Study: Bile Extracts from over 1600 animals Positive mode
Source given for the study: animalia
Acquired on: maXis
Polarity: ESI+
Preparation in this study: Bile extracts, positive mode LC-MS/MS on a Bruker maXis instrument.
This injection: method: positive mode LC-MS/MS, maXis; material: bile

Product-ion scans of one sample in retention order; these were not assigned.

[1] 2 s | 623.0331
strong (>30%): 477.990 540.005 558.017 623.031
medium (5-30%): 289.941 331.955 351.958 393.969 413.977 415.972 455.988 457.986 475.994 541.007

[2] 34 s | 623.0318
strong (>30%): 477.987 540.007 623.032
medium (5-30%): 289.944 331.955 351.958 393.970 413.977 415.972 455.987 457.984 475.990 541.011 558.018

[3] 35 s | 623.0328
strong (>30%): 477.989 540.005 558.018 623.034
medium (5-30%): 289.942 331.954 351.957 393.969 413.973 415.973 455.987 475.994 478.985 541.008

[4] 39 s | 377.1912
strong (>30%): 214.109 216.123 293.147
medium (5-30%): 150.091 154.089 166.091 180.103 196.098 198.110 214.967 215.114 217.116 295.153 341.169

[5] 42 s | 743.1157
strong (>30%): 622.027
medium (5-30%): 105.074 122.099 621.871 621.924 623.032
weak (<5%): 100.086 106.069 245.105 477.995 491.115 540.014 558.010 624.014

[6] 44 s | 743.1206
strong (>30%): 622.029
medium (5-30%): 105.072 122.099 539.988 623.024
weak (<5%): 477.995 540.029 622.932

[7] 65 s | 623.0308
strong (>30%): 477.989 540.005 558.016 623.032
medium (5-30%): 289.945 331.953 351.959 393.969 413.975 415.971 455.985 457.984 475.993 541.010

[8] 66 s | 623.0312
strong (>30%): 477.987 540.006 558.019 623.033
medium (5-30%): 289.943 331.952 351.959 393.971 413.976 415.972 455.988 457.983 475.992 541.008

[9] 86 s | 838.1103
strong (>30%): 217.098 622.022
medium (5-30%): 144.080 217.062 218.104 417.945 558.331 623.011 643.988 644.022
weak (<5%): 677.964

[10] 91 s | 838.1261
strong (>30%): 144.083 217.099 622.029
medium (5-30%): 144.047 173.110 217.064 218.102 357.041 540.005 623.017 623.052 624.037 643.967 644.013

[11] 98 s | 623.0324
strong (>30%): 477.989 540.006 558.016 623.031
medium (5-30%): 289.944 331.951 351.958 393.969 413.976 415.971 455.990 457.980 475.994 541.007

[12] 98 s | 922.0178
strong (>30%): 922.014
weak (<5%): 151.086 301.123 464.858 667.983 678.000 789.991

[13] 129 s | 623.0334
strong (>30%): 477.990 540.005 558.016 623.031
medium (5-30%): 289.942 331.956 351.959 393.970 413.977 415.973 455.986 457.982 475.994 541.008

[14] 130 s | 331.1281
strong (>30%): 169.077 331.130
medium (5-30%): 168.072 170.079 241.094
weak (<5%): 136.937 168.048 185.075 199.118 243.110 308.056

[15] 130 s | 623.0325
strong (>30%): 477.989 540.006 558.017 623.032
medium (5-30%): 289.944 331.953 351.962 393.969 413.979 415.972 455.987 457.985 475.993 541.007

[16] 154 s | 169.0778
strong (>30%): 169.077
medium (5-30%): 115.053
weak (<5%): 111.044 142.069

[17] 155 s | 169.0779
strong (>30%): 169.077
medium (5-30%): 115.056 142.068
weak (<5%): 116.061

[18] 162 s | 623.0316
strong (>30%): 477.987 540.006 558.016 623.031
medium (5-30%): 289.944 331.953 351.960 393.970 413.976 415.967 455.986 457.983 475.994 541.010

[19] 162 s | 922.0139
strong (>30%): 301.071 922.015
weak (<5%): 226.021 301.016 302.038 302.080 302.151 303.065 410.928 644.030 677.976 746.208 790.005 918.809

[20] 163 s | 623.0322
strong (>30%): 477.986 540.006 558.017 623.032
medium (5-30%): 289.946 331.953 351.962 393.970 413.974 415.971 455.987 457.986 475.996 541.011

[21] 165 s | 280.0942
strong (>30%): 108.047 124.091 156.009 204.045
medium (5-30%): 108.028 121.030 122.073 125.095 149.026 186.036 203.999 205.049 206.043 213.113

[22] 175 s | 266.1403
strong (>30%): 132.084 178.087
medium (5-30%): 105.056 105.075 117.057 119.070 130.068 131.051 131.073 133.085 179.098 182.044 202.086
weak (<5%): 120.085

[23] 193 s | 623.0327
strong (>30%): 477.989 540.006 558.017 623.033
medium (5-30%): 287.950 289.946 331.956 351.960 393.968 413.975 415.972 455.987 475.994 541.008

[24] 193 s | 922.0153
strong (>30%): 922.015
weak (<5%): 204.081 287.043 301.128 301.148 457.066 565.953 677.961 679.035 696.875 749.987 789.992 806.674

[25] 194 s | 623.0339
strong (>30%): 477.987 540.007 623.032
medium (5-30%): 289.944 331.956 351.959 393.970 413.977 415.971 455.986 457.984 475.994 541.006 558.017

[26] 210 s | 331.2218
strong (>30%): 130.087 172.135
medium (5-30%): 130.061 131.075 183.010 202.109 216.123
weak (<5%): 210.943 243.012

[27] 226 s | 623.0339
strong (>30%): 477.989 540.007 558.015 623.030
medium (5-30%): 289.944 331.953 351.956 393.969 413.978 415.973 455.985 457.986 475.995 541.012

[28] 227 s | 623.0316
strong (>30%): 477.992 540.005 558.019 623.033
medium (5-30%): 331.951 351.958 353.958 393.970 413.975 415.971 455.987 457.982 475.995 541.007

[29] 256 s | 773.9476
strong (>30%): 462.265 480.276
medium (5-30%): 337.251 463.269 464.266 481.279 498.286 499.291 516.298
weak (<5%): 319.240 338.255 482.275 500.287 517.301

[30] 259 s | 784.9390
strong (>30%): 462.266 480.270 538.275 539.284
medium (5-30%): 337.254 413.271 462.210 463.262 464.262 481.282 498.291 520.266 521.279 540.277

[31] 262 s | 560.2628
strong (>30%): 560.261
medium (5-30%): 524.237 558.232
weak (<5%): 98.977 133.109 211.158 327.072 337.201 337.257 506.218 525.239 540.248 554.226 557.247

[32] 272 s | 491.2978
strong (>30%): 488.294 489.297
medium (5-30%): 413.264 414.280 429.305 470.281 471.298 491.298
weak (<5%): 430.311 431.280 452.271 466.158 472.288

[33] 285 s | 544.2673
strong (>30%): 544.267
medium (5-30%): 542.255
weak (<5%): 145.065 146.995 190.974 213.153 242.024 243.199 250.184 443.311 461.326 526.253 527.264 538.242

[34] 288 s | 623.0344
strong (>30%): 477.988 540.006 558.016 623.032
medium (5-30%): 289.944 331.953 351.961 353.955 393.971 413.974 415.972 455.986 475.993 541.011

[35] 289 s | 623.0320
strong (>30%): 477.988 540.006 558.015 623.033
medium (5-30%): 289.947 331.955 351.961 393.971 413.975 415.972 455.987 457.983 475.994 541.006

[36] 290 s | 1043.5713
strong (>30%): 544.273
medium (5-30%): 464.280 465.283 522.252 522.288 523.232 523.279 524.276 545.211 545.271 546.255 716.139 988.014 1024.592

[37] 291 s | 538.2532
strong (>30%): 184.075 520.241 538.248
medium (5-30%): 148.009 413.267 459.313 484.256 486.269 502.219 503.193 521.241
weak (<5%): 124.998 461.332 503.228

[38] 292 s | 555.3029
strong (>30%): 457.324 475.338
medium (5-30%): 439.317 440.318 458.333 476.342
weak (<5%): 459.312 476.235 477.320 477.345

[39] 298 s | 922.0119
strong (>30%): 922.017
medium (5-30%): 301.134 544.264 789.994
weak (<5%): 203.183 227.011 397.101 427.061 462.255 655.211

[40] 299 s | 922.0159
strong (>30%): 922.013
medium (5-30%): 301.133 677.981
weak (<5%): 107.971 120.076 127.026 169.070 280.272 421.212 789.958 812.261

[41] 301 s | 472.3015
strong (>30%): 456.329 472.298
medium (5-30%): 294.282 324.288 438.328 454.287 457.324
weak (<5%): 204.080 294.238 325.299 336.287 415.298 439.323 455.294

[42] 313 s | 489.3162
strong (>30%): 427.319 471.303 472.308 489.312
medium (5-30%): 428.299 428.324 443.318 444.316 445.319 470.342 473.321
weak (<5%): 135.005 453.262 473.260

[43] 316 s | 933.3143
strong (>30%): 294.278 312.287
medium (5-30%): 295.280 313.289
weak (<5%): 314.294

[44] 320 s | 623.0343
strong (>30%): 477.990 540.006 558.022 623.031
medium (5-30%): 289.945 331.956 351.960 393.970 395.959 413.976 415.970 455.987 475.988 541.004

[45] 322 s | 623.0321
strong (>30%): 477.989 540.007 558.017 623.032
medium (5-30%): 269.937 331.956 351.964 393.968 413.978 415.974 455.988 457.981 475.994 541.012

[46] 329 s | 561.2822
strong (>30%): 142.941 561.279
medium (5-30%): 143.940 144.941 184.061 268.913 367.315 384.339 441.335 461.295 541.304

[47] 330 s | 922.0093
strong (>30%): 284.292 302.299 922.018
medium (5-30%): 104.110 266.265 282.280 283.276 285.302 303.308 540.301
weak (<5%): 184.066 408.143 518.606 559.217

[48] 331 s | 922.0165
strong (>30%): 922.010
medium (5-30%): 282.283 283.286 284.291 302.304 421.224 644.008
weak (<5%): 97.074 282.249 285.305 300.285 303.314 344.797 728.005

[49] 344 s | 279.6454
strong (>30%): 184.074
medium (5-30%): 104.108 112.996 125.001 149.014 167.024 190.963 198.969 210.973 216.980 228.978 240.101 246.991 258.040

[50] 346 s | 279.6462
strong (>30%): 184.072
medium (5-30%): 104.110 112.993 131.004 149.012 167.028 172.955 181.023 185.078 190.960 198.965 216.981 228.980 240.100

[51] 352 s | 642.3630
strong (>30%): 188.092 339.288
medium (5-30%): 122.061 140.073 152.074 170.086 206.104 220.041 294.076 340.290 341.286 540.314 558.317
weak (<5%): 559.325

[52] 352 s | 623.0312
strong (>30%): 477.989 540.006 558.019 623.032
medium (5-30%): 289.945 331.954 351.958 393.970 413.975 415.972 455.989 457.982 475.996 541.008

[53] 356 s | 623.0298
strong (>30%): 477.986 540.007 623.033
medium (5-30%): 289.943 331.953 351.958 393.968 413.982 415.970 455.984 475.993 478.987 541.014 558.015

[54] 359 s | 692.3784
strong (>30%): 188.094 389.302 608.335
medium (5-30%): 122.061 140.074 152.070 170.077 206.101 220.040 276.062 294.068 390.309 590.323 609.317

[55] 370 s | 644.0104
strong (>30%): 188.093 341.304
medium (5-30%): 122.063 140.073 152.071 170.083 184.072 206.103 220.038 250.048 294.073 342.309 542.322 560.345

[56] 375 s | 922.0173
strong (>30%): 922.022
medium (5-30%): 134.993 301.139
weak (<5%): 104.109 139.017 300.996 337.281 430.888 469.173 480.162

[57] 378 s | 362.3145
strong (>30%): 362.311
medium (5-30%): 124.059 126.071 138.064 139.076 173.003 292.302 293.300
weak (<5%): 95.086 157.104 233.066 294.284 337.199 359.258

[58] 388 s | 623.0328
strong (>30%): 477.986 540.005 558.020 623.030
medium (5-30%): 125.997 289.941 331.952 351.961 393.971 413.974 415.971 455.992 475.992 541.009

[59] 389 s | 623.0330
strong (>30%): 477.988 540.006 558.015 623.032
medium (5-30%): 287.942 289.943 331.952 393.970 413.973 415.970 455.988 457.983 475.993 541.013

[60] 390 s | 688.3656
strong (>30%): 166.052 196.062 214.072 341.301
medium (5-30%): 115.047 120.047 122.056 150.061 152.076 184.078 186.078 215.077 232.084 342.308

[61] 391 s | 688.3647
strong (>30%): 166.051 184.065 196.063 214.072 341.303
medium (5-30%): 112.038 120.048 152.068 167.052 168.067 215.075 232.086 250.095 342.296

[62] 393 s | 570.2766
strong (>30%): 465.237 483.242
medium (5-30%): 124.943 142.954 146.985 234.989 465.161 466.232 483.107 484.202 484.246 485.268 513.291 514.278

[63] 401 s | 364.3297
strong (>30%): 364.329
medium (5-30%): 126.071 139.073 294.315
weak (<5%): 110.066 140.075 206.992 336.316

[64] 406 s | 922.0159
strong (>30%): 922.008
medium (5-30%): 146.983 184.073 301.138 302.139 535.519 549.763 640.318 667.710 677.921 833.505

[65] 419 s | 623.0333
strong (>30%): 477.992 540.007 623.034
medium (5-30%): 329.956 331.954 351.961 393.968 413.980 415.971 455.987 457.983 475.991 541.012 558.017

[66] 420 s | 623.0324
strong (>30%): 477.991 540.005 558.018 623.029
medium (5-30%): 331.954 351.953 353.956 393.966 413.975 415.963 455.988 475.988 478.993 541.012

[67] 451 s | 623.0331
strong (>30%): 477.991 540.008 558.016 623.032
medium (5-30%): 289.942 331.953 351.960 393.970 413.965 415.977 455.985 457.994 475.992 541.004

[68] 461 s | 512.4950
strong (>30%): 256.261 283.263
medium (5-30%): 102.090 147.992 256.219 257.270 284.280 289.075 512.502
weak (<5%): 274.280

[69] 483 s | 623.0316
strong (>30%): 477.990 540.003 558.017 623.031
medium (5-30%): 331.953 351.957 393.967 413.979 415.968 455.993 457.981 475.996 539.892 541.006

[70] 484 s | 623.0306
strong (>30%): 477.991 540.003 558.010 623.027
medium (5-30%): 331.952 333.949 351.961 393.964 413.981 415.978 455.985 457.981 475.994 541.011

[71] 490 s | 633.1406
strong (>30%): 633.147
medium (5-30%): 226.941
weak (<5%): 135.006 158.945 206.856 226.857 227.042 227.963 242.852 274.080 364.893

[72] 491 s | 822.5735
strong (>30%): 184.073
medium (5-30%): 146.986 226.954 639.490 640.507 640.549 641.580 763.421 764.513 764.583
weak (<5%): 135.009 186.073 244.982 697.456

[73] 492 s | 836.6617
strong (>30%): 146.986 184.073
medium (5-30%): 146.961 226.949 294.913 631.564 652.608 653.603 654.610 776.555 776.603 777.584 778.573 779.599

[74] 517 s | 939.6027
strong (>30%): 939.598
medium (5-30%): 937.589
weak (<5%): 135.005 146.980 158.965 200.954 226.947 270.975 290.035 305.980 336.920 396.884 474.928 810.571

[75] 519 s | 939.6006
strong (>30%): 939.598
weak (<5%): 135.002 174.954 200.954 226.952 270.973 336.931 394.886 404.916 661.347 661.419 810.565 810.635 937.581

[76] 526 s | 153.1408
strong (>30%): 153.141
medium (5-30%): 96.088
weak (<5%): 151.100

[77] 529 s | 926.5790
strong (>30%): 290.040 308.045 326.061
medium (5-30%): 200.949 206.020 226.951 327.055 339.283 601.510 623.492 625.522 721.448 721.493 926.571

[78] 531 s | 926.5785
strong (>30%): 326.060
medium (5-30%): 120.968 146.985 200.954 206.022 216.920 226.950 290.040 308.019 308.045 310.920 320.866 327.057 625.507

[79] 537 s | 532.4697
strong (>30%): 532.465
medium (5-30%): 134.985 135.005 158.961 184.893 190.925 200.912 200.952 226.938 270.970 285.784

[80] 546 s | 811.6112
strong (>30%): 146.983 184.073 200.955 627.533
medium (5-30%): 216.924 226.952 270.979 336.930 605.508 605.548 606.547 628.531 751.534 752.531

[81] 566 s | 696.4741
strong (>30%): 560.498
medium (5-30%): 226.953 561.501 562.510
weak (<5%): 216.923 218.925 560.320 562.452

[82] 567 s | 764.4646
strong (>30%): 158.965 226.951
medium (5-30%): 184.076 200.956 216.924 560.500 561.508
weak (<5%): 156.989 218.925 286.917 352.820 362.905 420.873 511.007

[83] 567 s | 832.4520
strong (>30%): 158.967 226.950
medium (5-30%): 560.492 561.513
weak (<5%): 200.950 216.921 218.913 284.912 294.919 352.896 354.891 420.882 430.906

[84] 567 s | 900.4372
strong (>30%): 226.953
medium (5-30%): 158.965 216.926 227.952 560.492 561.497
weak (<5%): 200.953 218.921 294.931 298.023 352.863 362.925 420.892 422.869

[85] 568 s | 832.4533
strong (>30%): 158.966 226.953
medium (5-30%): 216.925 294.937 560.497
weak (<5%): 135.005 184.075 200.956 286.900 292.133 352.897 422.887 561.456 561.500

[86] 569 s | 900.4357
strong (>30%): 158.965 226.951
medium (5-30%): 200.944 216.919 270.977 294.934 352.900 354.880 362.920 420.889 488.872 560.495 561.514 564.198

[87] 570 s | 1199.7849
strong (>30%): 1199.778
weak (<5%): 216.926 326.892 446.889 470.832 498.908 556.842 654.787 687.506 730.294 731.434 941.698 1197.570 1197.780

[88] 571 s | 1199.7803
strong (>30%): 1199.787
medium (5-30%): 226.952
weak (<5%): 216.925 219.152 219.185 227.948 352.902 410.840 420.888 422.875 430.917 567.889 1197.733 1197.803

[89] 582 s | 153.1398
strong (>30%): 153.141
medium (5-30%): 96.085
weak (<5%): 126.118

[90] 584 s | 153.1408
strong (>30%): 153.140
medium (5-30%): 111.098 125.110 126.109
weak (<5%): 96.050 96.087 111.073 137.114

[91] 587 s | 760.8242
strong (>30%): 216.923 226.950
medium (5-30%): 135.005 158.970 184.069 200.950 218.912 227.951 270.966 352.900 362.925 420.896
weak (<5%): 284.909 421.230
